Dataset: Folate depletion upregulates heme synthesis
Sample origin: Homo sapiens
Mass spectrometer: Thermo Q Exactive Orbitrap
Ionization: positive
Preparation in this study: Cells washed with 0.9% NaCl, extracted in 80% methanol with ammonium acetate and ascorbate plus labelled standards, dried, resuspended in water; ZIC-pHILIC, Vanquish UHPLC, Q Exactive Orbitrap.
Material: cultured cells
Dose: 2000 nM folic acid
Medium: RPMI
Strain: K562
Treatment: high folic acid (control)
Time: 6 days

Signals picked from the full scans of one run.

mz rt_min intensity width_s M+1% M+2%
770.605 1.65 4.3e6 17 51 -
464.374 1.65 3.8e6 13 35 -
766.573 1.65 3.6e6 13 55 -
84.620 1.65 3.5e6 9 - -
84.619 1.65 2.6e6 6 - -
820.621 1.65 2.4e6 13 42 -
818.606 1.65 2.2e6 11 48 -
742.575 1.65 2.0e6 17 44 -
766.537 1.65 2.0e6 11 48 -
792.553 1.65 1.7e6 13 49 -
854.569 1.65 1.7e6 11 39 -
760.584 1.68 2.2e8 17 48 12
732.554 1.68 6.7e7 17 44 18
758.569 1.68 3.9e7 15 48 -
746.606 1.68 2.4e7 17 47 11
706.538 1.68 1.8e7 17 41 10
744.590 1.68 1.3e7 17 48 -
718.574 1.68 8.8e6 17 46 -
184.074 1.68 8.1e6 17 5 -
84.509 1.68 7.9e6 15 - -
772.621 1.68 6.7e6 17 50 -
84.508 1.68 5.6e6 11 - -
704.523 1.68 5.4e6 13 39 -
792.589 1.68 5.3e6 15 51 -
780.554 1.68 5.1e6 15 52 -
730.539 1.68 5.0e6 15 39 -
768.589 1.68 4.4e6 15 53 -
772.584 1.68 3.7e6 17 57 -
720.588 1.68 3.6e6 17 39 13
774.599 1.68 3.3e6 17 45 -
716.559 1.68 3.2e6 17 53 -
692.559 1.68 3.1e6 19 40 -
718.538 1.68 2.9e6 17 50 -
756.554 1.68 2.8e6 15 52 -
81.394 1.68 2.4e6 9 - -
690.543 1.68 2.2e6 17 60 -
125.000 1.68 1.8e6 15 - -
720.552 1.68 1.8e6 15 36 15
678.507 1.72 4.4e6 15 38 -
701.559 1.72 3.0e6 17 36 -
